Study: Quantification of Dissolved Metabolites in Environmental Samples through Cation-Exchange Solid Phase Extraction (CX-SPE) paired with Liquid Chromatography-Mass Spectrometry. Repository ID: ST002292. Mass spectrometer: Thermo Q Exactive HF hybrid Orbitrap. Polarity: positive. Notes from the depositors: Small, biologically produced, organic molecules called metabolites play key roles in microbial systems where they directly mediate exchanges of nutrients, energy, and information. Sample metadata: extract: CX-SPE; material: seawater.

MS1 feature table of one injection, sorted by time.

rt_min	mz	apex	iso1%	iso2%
0.88	210.185	1.8e4	-	-
0.90	126.077	3.5e4	-	-
0.90	512.504	2.8e4	-	-
0.90	505.120	2.7e4	-	-
0.90	416.021	2.2e4	-	-
0.90	297.192	2.0e4	-	-
0.90	127.062	2.0e4	-	-
0.90	163.087	1.7e4	-	-
0.90	524.216	1.7e4	-	-
0.90	180.109	1.5e4	-	-
0.90	190.097	1.4e4	-	-
0.91	141.113	2.2e4	-	-
0.91	151.033	2.0e4	-	-
0.91	226.211	1.8e4	-	-
0.91	82.945	1.5e4	-	-
0.93	456.027	8.9e4	-	-
0.93	164.007	4.7e4	-	-
0.93	216.095	2.7e4	-	-
0.93	145.097	2.1e4	-	-
0.93	246.134	1.8e4	-	-
0.93	370.186	1.7e4	-	-
0.93	352.260	1.4e4	-	-
0.95	420.121	7.8e4	-	-
0.95	229.118	3.6e4	-	-
0.95	590.063	2.8e4	-	-
0.95	150.113	2.5e4	-	-
0.95	137.071	2.1e4	-	-
0.95	406.056	2.0e4	-	-
0.95	198.112	1.9e4	-	-
0.95	410.184	1.8e4	-	-
0.95	94.053	1.8e4	-	-
0.95	294.134	1.7e4	-	-
0.95	136.994	1.6e4	-	-
0.95	416.215	1.5e4	-	-
0.95	657.255	1.5e4	-	-
0.96	246.243	4.4e4	-	-
0.96	371.092	3.6e4	-	-
0.96	212.901	2.7e4	-	-
0.96	224.100	2.4e4	-	-
0.96	371.327	2.2e4	-	-
0.96	216.124	2.1e4	-	-
0.98	252.049	2.9e4	-	-
0.98	164.118	2.1e4	-	-
0.98	128.071	1.7e4	-	-
0.98	82.066	1.6e4	-	-
0.98	130.065	1.4e4	-	-
0.99	154.086	2.7e4	-	-
0.99	344.228	2.3e4	-	-
0.99	403.234	2.2e4	-	-
0.99	96.058	2.1e4	-	-
0.99	422.202	2.0e4	-	-
0.99	245.096	1.9e4	-	-
0.99	177.113	1.9e4	-	-
0.99	406.204	1.9e4	-	-
1.01	578.274	3.4e4	-	-
1.01	162.103	3.0e4	-	-
1.01	198.149	2.7e4	-	-
1.01	286.201	2.2e4	-	-
1.01	143.118	2.1e4	-	-
1.01	493.327	2.1e4	-	-
1.01	137.082	1.9e4	-	-
1.01	136.112	1.9e4	-	-
1.01	82.053	1.9e4	-	-
1.01	277.155	1.6e4	-	-
1.02	431.014	8.6e4	-	-
1.02	339.621	7.9e4	-	-
1.02	447.160	3.8e4	-	-
1.02	314.018	2.1e4	-	-
1.02	132.056	2.0e4	-	-
1.02	113.046	1.9e4	-	-
1.02	717.127	1.8e4	-	-
1.02	308.197	1.8e4	-	-
1.02	127.050	1.8e4	-	-
1.02	243.134	1.7e4	-	-
1.02	202.108	1.6e4	-	-
1.02	192.138	1.5e4	-	-
1.04	175.098	2.5e4	-	-
1.04	227.352	2.5e4	-	-
1.04	150.128	2.2e4	-	-
1.04	695.145	2.1e4	-	-
1.04	207.124	2.0e4	-	-
1.04	145.985	1.8e4	-	-
1.04	152.071	1.8e4	-	-
1.04	228.007	1.8e4	-	-
1.05	225.123	2.0e4	-	-
1.05	421.048	1.8e4	-	-
1.05	130.061	1.5e4	-	-
1.07	256.059	6.5e4	-	-
1.07	194.129	2.2e4	-	-
1.07	178.986	2.0e4	-	-
1.07	121.076	1.9e4	-	-
1.09	354.336	2.1e4	-	-
1.10	372.961	2.5e4	-	-
1.12	71.050	1.6e4	-	-
1.13	403.234	2.2e4	-	-
1.13	105.034	1.8e4	-	-
1.13	240.142	1.5e4	-	-
1.13	170.129	1.5e4	-	-
1.15	150.091	2.3e4	-	-
1.15	227.345	2.2e4	-	-
1.16	106.053	8.8e4	-	-
1.16	474.144	2.8e4	-	-
1.16	158.081	1.8e4	-	-
1.16	132.056	1.8e4	-	-
1.16	281.150	1.8e4	-	-
1.16	314.018	1.7e4	-	-
1.16	234.185	1.7e4	-	-
1.16	352.321	1.6e4	-	-
1.16	289.249	1.6e4	-	-
1.16	163.087	1.6e4	-	-
1.16	163.123	1.4e4	-	-
1.16	136.994	1.4e4	-	-
1.16	138.055	1.3e4	-	-
1.18	371.229	2.3e4	-	-
1.18	251.055	2.3e4	-	-
1.18	416.021	1.8e4	-	-
1.18	209.129	1.7e4	-	-
1.18	88.022	1.6e4	-	-
1.21	439.211	1.9e4	-	-
1.21	242.285	1.5e4	-	-
1.23	369.102	2.9e4	-	-
1.23	167.154	1.8e4	-	-
1.24	91.042	2.4e4	-	-
1.24	212.164	2.1e4	-	-
1.24	82.945	1.9e4	-	-
1.24	141.066	1.8e4	-	-
1.24	422.202	1.6e4	-	-
1.24	318.155	1.5e4	-	-
1.26	288.144	2.0e4	-	-
1.26	230.118	1.9e4	-	-
1.26	297.192	1.6e4	-	-
1.26	416.373	1.5e4	-	-
1.26	493.327	1.4e4	-	-
1.29	445.667	2.7e4	-	-
1.29	215.103	2.4e4	-	-
1.29	273.147	2.0e4	-	-
1.29	121.076	2.0e4	-	-
1.29	657.255	1.7e4	-	-
1.29	255.207	1.6e4	-	-
1.29	82.066	1.5e4	-	-
1.29	131.118	1.5e4	-	-
1.31	458.025	3.9e4	-	-
1.31	126.077	2.9e4	-	-
1.31	340.122	2.6e4	-	-
1.31	256.264	2.0e4	-	-
1.31	352.260	1.9e4	-	-
1.31	180.113	1.8e4	-	-
1.31	198.112	1.7e4	-	-
1.31	381.109	1.6e4	-	-
1.31	245.113	1.4e4	-	-
1.31	155.082	1.3e4	-	-
1.32	227.183	1.9e4	-	-
1.32	251.985	1.9e4	-	-
1.32	182.118	1.6e4	-	-
1.34	151.033	2.2e4	-	-
1.34	382.201	2.0e4	-	-
1.34	318.300	1.9e4	-	-
1.34	314.179	1.8e4	-	-
1.34	245.078	1.8e4	-	-
1.35	663.453	5.0e4	-	-
1.35	245.095	2.2e4	-	-
1.35	218.211	2.0e4	-	-
1.35	416.020	1.9e4	-	-
1.37	532.439	1.9e4	-	-
1.37	82.053	1.5e4	-	-
1.39	680.481	5.7e4	65	-
1.39	554.176	4.6e4	-	-
1.39	702.214	2.9e4	-	-
1.39	150.113	2.2e4	-	-
1.39	67.030	2.0e4	-	-
1.40	684.203	4.2e4	-	-
1.40	628.195	4.1e4	-	-
1.40	685.204	3.7e4	-	-
1.40	664.457	2.8e4	-	-
1.40	223.064	2.4e4	-	-
1.40	398.994	2.3e4	-	-
1.40	143.118	2.0e4	-	-
1.40	281.150	1.8e4	-	-
1.40	154.086	1.7e4	-	-
1.42	610.184	5.7e4	52	36
1.42	370.963	5.6e4	-	-
1.42	708.513	5.5e4	46	-
1.42	355.934	4.4e4	-	-
1.42	678.996	3.9e4	-	-
1.42	686.202	3.7e4	-	-
1.42	758.222	3.6e4	62	-
1.42	389.112	2.8e4	-	-
1.42	356.132	2.6e4	-	-
1.42	297.083	2.2e4	-	-
1.42	480.157	2.0e4	-	-
1.42	177.113	1.9e4	-	-
1.42	410.374	1.9e4	-	-
1.42	165.139	1.6e4	-	-
1.43	247.133	7.0e4	-	-
1.43	120.066	2.0e4	-	-
1.43	178.986	1.9e4	-	-
1.45	236.164	5.6e4	-	-
1.45	536.165	3.2e4	-	-
1.45	358.163	2.8e4	-	-
1.45	421.233	2.4e4	-	-
